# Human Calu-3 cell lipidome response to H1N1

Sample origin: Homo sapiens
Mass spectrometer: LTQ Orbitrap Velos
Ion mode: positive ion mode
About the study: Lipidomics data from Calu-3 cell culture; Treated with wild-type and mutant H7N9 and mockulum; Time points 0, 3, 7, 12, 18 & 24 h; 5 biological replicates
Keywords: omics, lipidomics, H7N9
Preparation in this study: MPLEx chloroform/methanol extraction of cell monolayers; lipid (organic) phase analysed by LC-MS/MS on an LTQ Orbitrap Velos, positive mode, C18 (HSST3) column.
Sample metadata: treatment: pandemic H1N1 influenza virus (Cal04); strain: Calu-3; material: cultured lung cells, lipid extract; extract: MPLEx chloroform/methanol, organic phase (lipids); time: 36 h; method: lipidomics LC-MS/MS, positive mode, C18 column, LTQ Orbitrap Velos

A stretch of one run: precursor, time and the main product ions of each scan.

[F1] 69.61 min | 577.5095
95.084 866
97.100 405
109.100 586
111.115 170
121.100 381
123.115 294
135.115 379
149.130 176
265.249 235
577.509 999

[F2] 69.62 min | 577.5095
135.038 112
237.198 133
238.190 89
239.182 342
247.196 196
265.234 999
266.218 112
313.261 239
321.264 203
503.514 132

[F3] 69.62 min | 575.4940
93.069 224
95.084 999
97.100 457
107.084 230
109.100 625
121.100 693
123.115 361
135.115 655
149.130 297
575.495 690

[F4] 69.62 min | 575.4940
219.188 231
237.192 776
263.227 378
265.249 999
311.253 288
313.278 291
319.277 673
321.299 250
339.298 674
501.534 422

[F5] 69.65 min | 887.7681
95.085 37
115.845 36
119.844 37
184.070 999
185.073 77
186.074 34
221.167 39
270.852 37
560.587 34
814.750 34

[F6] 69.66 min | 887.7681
605.589 531
621.556 545
631.769 999
632.664 584
633.818 602
660.521 611
703.747 636
706.819 772
853.882 532
871.069 595

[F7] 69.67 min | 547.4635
95.084 162
97.100 65
109.100 124
121.100 99
123.115 88
135.115 93
211.202 57
237.218 84
263.233 67
547.464 999

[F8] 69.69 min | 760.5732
184.052 999
430.085 74
447.506 75
477.464 117
490.472 89
551.097 175
672.794 74
724.699 70
740.797 93
742.967 382

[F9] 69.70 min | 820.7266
95.084 408
109.100 283
123.115 191
521.448 778
523.464 660
547.463 999
549.479 899
575.494 966
577.510 193
603.524 195

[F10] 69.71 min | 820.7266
495.552 41
521.518 744
523.537 671
547.492 744
549.507 999
575.537 922
576.197 41
577.627 226
603.573 170
803.755 306

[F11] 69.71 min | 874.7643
95.084 113
109.100 78
184.070 999
185.074 204
574.483 195
575.488 234
576.497 157
577.501 182
602.512 115
603.518 184

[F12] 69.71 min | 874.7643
573.562 127
574.578 420
575.551 590
576.562 290
577.577 305
601.596 163
602.571 380
603.583 501
839.797 106
857.812 999

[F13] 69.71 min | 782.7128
95.084 371
109.100 281
123.115 189
146.980 259
184.070 885
495.434 167
509.448 999
523.464 716
537.479 752
551.493 225

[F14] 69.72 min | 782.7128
481.458 80
495.576 159
509.498 999
523.519 946
537.592 741
551.548 105
565.494 262
599.828 83
723.540 528
765.546 121

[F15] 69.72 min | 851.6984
547.627 96
549.553 93
569.519 999
571.546 760
575.532 88
595.528 359
597.553 884
623.561 719
625.577 78
792.772 80

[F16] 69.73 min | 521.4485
93.069 203
95.084 999
97.100 380
107.084 160
109.100 627
111.115 113
121.099 475
123.115 276
135.115 409
149.130 142

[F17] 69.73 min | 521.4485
109.101 156
137.135 118
183.166 229
209.158 296
211.162 465
219.174 238
237.167 648
265.330 408
285.309 999
313.350 423

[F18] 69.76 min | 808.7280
509.480 999
523.614 250
535.503 715
537.481 452
549.557 637
563.519 426
577.573 343
591.544 180
749.566 294
791.735 290

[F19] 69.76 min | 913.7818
95.084 117
97.100 65
109.100 60
180.923 40
184.070 959
185.074 89
633.529 66
659.573 43
711.423 41
913.776 999

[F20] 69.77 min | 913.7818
585.654 23
616.544 10
631.432 20
633.761 12
645.487 8
657.657 20
658.698 11
670.867 8
895.031 16
913.792 999

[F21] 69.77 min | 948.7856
599.616 60
601.548 344
603.541 61
625.568 49
627.593 65
649.540 290
651.565 248
913.825 74
930.981 34
931.848 999

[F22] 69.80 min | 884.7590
574.502 217
599.575 229
601.562 999
602.597 557
604.655 208
628.734 435
629.909 199
630.589 400
866.790 517
867.621 295

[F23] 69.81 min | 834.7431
95.084 219
109.100 175
184.071 454
185.074 140
186.075 135
265.249 148
535.464 999
563.495 554
575.495 411
603.525 230

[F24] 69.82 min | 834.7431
529.366 830
577.737 501
578.512 922
580.412 415
604.697 485
647.589 579
653.656 496
790.313 999
797.119 402
816.850 441

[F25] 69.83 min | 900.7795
599.540 69
600.554 199
601.559 334
602.554 217
603.571 279
605.659 36
629.585 39
865.845 65
882.987 100
883.828 999

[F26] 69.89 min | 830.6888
184.001 999
499.529 121
517.743 130
518.470 240
573.488 274
574.536 976
600.926 111
601.660 236
602.651 432
812.764 256

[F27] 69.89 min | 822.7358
95.084 410
184.070 999
523.462 471
524.467 277
525.472 244
548.467 316
549.474 826
550.481 317
551.489 395
577.505 558

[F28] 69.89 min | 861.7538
95.084 491
97.100 268
109.100 336
184.070 999
561.478 382
562.482 615
564.499 443
576.498 324
590.514 371
602.514 287

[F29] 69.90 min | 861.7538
523.628 999
537.602 612
549.456 800
561.615 250
563.553 242
587.601 355
590.610 208
602.572 207
605.556 170
844.969 439

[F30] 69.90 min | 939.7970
95.084 90
109.100 72
121.101 47
164.172 48
184.071 308
291.227 351
347.253 54
407.022 48
631.501 56
939.792 999

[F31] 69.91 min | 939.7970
291.344 326
601.633 252
611.702 322
631.620 837
633.585 757
655.649 679
659.612 308
683.800 539
921.661 999
923.029 307

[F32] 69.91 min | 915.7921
93.970 29
95.084 46
121.100 47
174.201 31
184.070 999
185.074 119
650.187 31
709.505 31
712.199 28
915.788 470

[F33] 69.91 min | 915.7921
609.540 115
611.717 200
616.572 141
633.656 235
635.510 156
647.576 152
659.718 329
855.866 361
897.682 597
898.832 999

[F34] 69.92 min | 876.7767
95.084 169
121.100 125
146.980 179
184.070 999
575.487 165
576.493 152
577.505 343
578.507 144
603.516 168
817.591 115

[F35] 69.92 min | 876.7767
577.544 881
595.491 789
597.520 850
599.547 371
603.550 421
621.524 600
623.640 525
817.652 370
859.817 999
876.772 280

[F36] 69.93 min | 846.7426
95.084 420
109.100 313
121.099 221
123.115 192
547.463 386
549.479 618
551.495 373
573.479 999
575.495 529
601.511 300

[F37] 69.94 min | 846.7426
523.461 140
547.538 309
549.517 547
551.565 385
573.473 851
575.541 691
577.518 200
601.638 248
811.792 319
829.750 999

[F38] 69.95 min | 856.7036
184.039 999
573.639 48
574.603 58
592.677 47
599.564 154
600.543 179
601.579 37
602.565 57
838.021 60
838.930 97

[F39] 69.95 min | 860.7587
95.084 300
109.100 220
135.115 186
184.070 645
265.248 179
561.478 999
563.494 422
575.495 637
589.510 698
601.509 318

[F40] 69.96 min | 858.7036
185.125 280
564.507 145
574.844 148
601.596 322
602.632 999
660.635 146
693.426 148
759.690 160
784.602 149
840.848 191

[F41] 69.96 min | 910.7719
91.053 498
93.069 458
95.084 999
105.069 392
109.100 628
119.084 383
121.100 594
131.084 381
135.115 537
184.071 881

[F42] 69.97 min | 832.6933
501.571 276
523.561 239
553.044 178
574.643 268
575.652 657
576.590 849
603.148 160
604.652 189
814.771 999
818.116 147

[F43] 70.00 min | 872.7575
549.588 79
573.505 359
575.543 311
577.548 265
599.547 339
601.543 189
603.505 48
627.584 48
837.764 146
855.757 999

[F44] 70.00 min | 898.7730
553.586 17
575.571 64
599.566 493
601.562 344
603.555 135
625.543 28
627.577 52
863.765 91
881.810 999
882.460 26

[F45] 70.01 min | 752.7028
392.289 253
453.397 346
467.401 129
479.451 999
481.449 128
507.467 221
535.501 161
563.572 357
734.840 187
735.707 789

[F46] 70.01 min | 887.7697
95.084 95
109.100 70
121.099 67
135.115 46
184.071 999
185.074 105
587.495 53
588.491 57
590.515 79
602.505 75

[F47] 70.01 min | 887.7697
531.514 239
537.620 354
549.651 999
557.589 244
563.726 368
575.636 455
577.363 220
605.799 242
757.631 194
869.826 539

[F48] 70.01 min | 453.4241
95.084 999
97.100 253
109.100 483
123.115 202
137.130 280
155.141 584
213.182 157
297.274 71
327.072 72
384.793 76

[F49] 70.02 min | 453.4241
109.126 180
113.142 195
127.108 184
141.167 428
155.143 390
169.196 196
179.221 262
197.112 999
225.270 659
281.295 808

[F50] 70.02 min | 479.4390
95.084 301
97.100 999
109.100 187
111.115 524
123.115 84
125.131 85
135.115 71
137.130 82
155.141 108
479.440 342

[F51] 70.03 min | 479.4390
109.126 172
121.096 122
123.101 156
137.115 150
163.103 191
177.184 157
191.194 165
197.133 266
289.244 421
307.245 999

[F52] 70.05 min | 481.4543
95.084 999
97.100 772
98.103 229
109.100 799
111.115 331
123.115 340
183.171 352
201.182 108
241.213 197
481.459 696

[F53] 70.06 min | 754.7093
340.404 321
347.241 336
351.398 284
532.575 580
580.183 302
641.727 573
681.604 365
735.889 999
736.888 564
737.701 281

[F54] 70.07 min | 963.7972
494.392 466
501.377 416
655.627 731
680.923 397
681.599 636
685.400 544
709.510 354
735.423 360
945.130 972
945.925 999

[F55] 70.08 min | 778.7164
184.058 431
382.278 392
493.382 343
639.449 416
654.649 999
675.744 306
716.380 281
742.755 559
760.627 300
761.389 536

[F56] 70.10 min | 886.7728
95.084 434
109.100 267
121.099 260
135.115 231
184.070 567
251.233 169
263.233 177
587.494 975
589.509 999
601.510 876

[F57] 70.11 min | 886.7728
550.667 478
587.622 491
589.642 787
600.745 471
601.530 478
604.698 427
850.899 298
868.906 789
870.024 999
885.191 355

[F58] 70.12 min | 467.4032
95.084 939
97.100 162
109.100 381
111.115 44
123.115 208
137.130 242
155.141 513
183.171 40
239.234 138
467.402 999

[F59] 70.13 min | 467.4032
123.142 156
137.019 56
155.057 690
183.104 196
211.155 284
220.819 61
239.261 999
267.273 60
411.396 58
449.421 118

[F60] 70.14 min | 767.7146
465.479 53
499.513 47
626.602 84
643.672 91
707.535 45
708.747 49
724.744 67
749.582 92
750.656 219
767.707 999

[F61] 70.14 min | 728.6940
95.084 103
97.100 61
109.100 92
111.116 63
121.099 60
135.115 71
292.295 126
337.268 206
339.284 999
390.272 165

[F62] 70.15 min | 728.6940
349.259 156
390.235 290
435.381 165
440.204 143
518.677 166
523.505 258
577.025 142
709.872 386
710.707 999
711.704 220

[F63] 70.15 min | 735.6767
95.084 70
97.100 246
103.074 50
109.100 49
111.115 137
173.151 436
184.071 999
185.074 142
201.182 50
257.244 167

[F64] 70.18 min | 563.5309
95.084 874
97.100 999
109.100 618
111.115 446
121.099 412
123.115 351
125.131 123
135.115 368
137.131 158
149.131 167

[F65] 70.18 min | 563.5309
121.090 276
239.251 444
251.163 999
265.285 238
281.274 618
289.308 260
307.262 648
313.342 698
321.284 327
327.392 405

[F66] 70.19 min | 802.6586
183.980 999
517.714 31
523.119 29
546.792 66
560.414 32
574.724 34
617.579 41
744.826 37
784.685 183
794.743 52

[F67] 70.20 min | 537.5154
95.084 999
97.100 261
109.100 655
123.115 206
149.042 224
281.046 166
282.047 104
282.275 532
299.057 145
300.058 176

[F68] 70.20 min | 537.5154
123.159 24
137.062 48
155.082 25
169.074 72
207.171 22
225.120 152
239.226 106
281.288 97
297.218 41
537.518 999

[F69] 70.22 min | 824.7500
95.084 369
109.100 277
184.070 675
524.467 943
525.470 759
549.480 235
550.481 869
551.486 999
578.513 631
579.516 922

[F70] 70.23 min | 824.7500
523.556 312
524.544 930
525.562 898
549.539 218
550.568 830
551.574 899
577.557 167
578.597 725
579.588 999
807.814 334

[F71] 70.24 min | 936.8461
311.225 417
432.522 207
589.927 654
601.451 250
658.546 221
670.800 285
680.652 313
876.818 204
880.059 212
919.029 999

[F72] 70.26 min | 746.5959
184.002 999
185.021 25
293.308 21
320.186 19
481.587 24
605.630 32
710.500 22
727.810 112
728.499 73
729.416 24

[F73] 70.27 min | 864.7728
565.586 382
567.713 351
577.757 450
583.594 999
585.557 809
609.586 678
611.546 624
805.734 887
846.754 543
847.931 841

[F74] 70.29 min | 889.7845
551.617 442
569.487 486
607.583 586
608.438 537
633.636 999
634.796 526
651.669 531
662.655 412
832.229 430
834.859 568

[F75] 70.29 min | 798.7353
184.042 163
496.582 76
497.719 82
523.598 232
524.558 999
525.493 969
551.583 131
552.592 489
553.557 549
739.703 97

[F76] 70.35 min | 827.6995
523.489 140
543.525 34
545.492 741
549.532 102
551.565 27
571.519 999
573.453 208
577.579 81
599.542 912
627.614 39

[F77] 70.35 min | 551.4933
93.069 105
95.084 999
96.088 157
97.100 293
109.100 590
111.115 103
121.099 172
123.115 253
135.115 142
137.130 101

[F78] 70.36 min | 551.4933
123.035 133
211.174 270
212.192 207
237.217 216
238.195 196
239.167 999
265.220 396
266.216 510
267.220 239
495.308 602

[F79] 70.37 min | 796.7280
95.084 103
97.100 62
109.099 92
184.070 149
211.202 79
239.234 105
495.432 139
523.463 999
551.495 496
579.531 65

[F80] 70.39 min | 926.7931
95.084 999
109.100 624
121.099 557
340.288 513
578.515 556
579.516 549
604.530 698
605.531 643
626.513 676
627.519 741

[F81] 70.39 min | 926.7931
578.562 127
579.572 119
603.576 135
604.585 291
605.571 310
625.596 72
626.591 163
627.571 222
653.720 121
909.849 999

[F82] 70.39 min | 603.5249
95.084 999
97.100 577
109.100 694
111.115 270
121.100 703
123.115 273
135.115 683
149.130 337
265.249 447
603.526 759

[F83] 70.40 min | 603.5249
135.077 69
149.081 53
247.189 214
265.208 999
266.231 47
303.286 41
321.244 258
339.259 225
529.518 197
547.561 45

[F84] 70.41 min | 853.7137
543.632 20
549.521 93
571.530 999
573.667 29
575.576 45
577.581 43
597.547 451
599.578 473
603.502 28
625.567 298

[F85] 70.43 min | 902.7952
95.084 366
109.100 199
135.115 138
184.070 317
265.249 162
601.509 235
602.514 797
603.519 999
604.529 318
605.532 328

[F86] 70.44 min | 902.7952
577.541 49
601.594 187
602.596 647
603.577 999
604.601 247
605.598 292
631.589 45
867.861 86
884.841 53
885.807 842

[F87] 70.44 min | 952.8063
95.084 791
97.100 366
109.100 625
121.099 615
131.084 405
135.115 558
604.528 646
605.532 721
652.527 818
653.532 999

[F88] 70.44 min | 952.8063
548.511 62
603.586 77
604.643 175
605.652 158
630.605 82
651.586 76
652.652 282
653.665 384
934.905 87
935.879 999

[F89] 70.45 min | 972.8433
632.788 449
647.796 283
652.686 313
689.532 433
715.626 329
889.532 357
912.979 382
954.011 656
954.905 999
956.060 259

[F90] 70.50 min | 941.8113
588.866 372
613.633 999
615.701 307
659.647 698
661.727 349
687.749 480
881.034 447
885.884 267
896.890 268
924.182 723

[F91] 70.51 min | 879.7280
575.650 86
577.620 39
597.511 999
598.526 91
599.557 393
600.635 38
601.660 32
623.520 465
624.526 46
625.624 296

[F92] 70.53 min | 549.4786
95.084 456
97.100 196
109.100 311
111.115 100
121.099 218
123.115 201
135.115 208
137.130 121
237.218 112
549.480 999

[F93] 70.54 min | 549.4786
123.119 140
135.045 154
211.173 297
219.157 225
237.184 678
239.180 413
247.228 175
265.247 713
285.214 153
313.278 999

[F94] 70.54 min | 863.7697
311.251 297
535.615 717
563.568 601
564.501 999
591.582 169
592.663 144
604.543 425
609.579 184
845.804 270
846.813 505

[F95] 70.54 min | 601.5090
95.084 816
97.100 274
109.100 553
121.100 414
123.115 320
135.115 358
149.130 221
263.233 267
265.249 201
601.511 999

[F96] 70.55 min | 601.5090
245.197 219
263.185 528
265.223 616
319.244 999
321.291 170
337.228 149
339.263 371
509.549 165
527.496 480
545.539 482

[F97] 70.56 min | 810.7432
470.459 86
509.781 69
523.570 270
537.635 999
551.698 167
565.652 250
613.860 82
630.648 182
767.457 124
792.967 90

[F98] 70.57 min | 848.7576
95.084 245
109.100 168
123.115 113
239.233 144
265.249 111
549.479 719
551.494 442
575.495 999
577.511 506
603.524 170

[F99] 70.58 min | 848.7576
313.297 28
523.515 50
547.560 84
549.530 759
551.530 608
575.558 999
577.527 752
603.551 175
605.720 22
831.776 203

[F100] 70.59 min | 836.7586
272.113 163
367.219 550
383.046 110
561.520 743
584.528 219
595.553 173
609.609 999
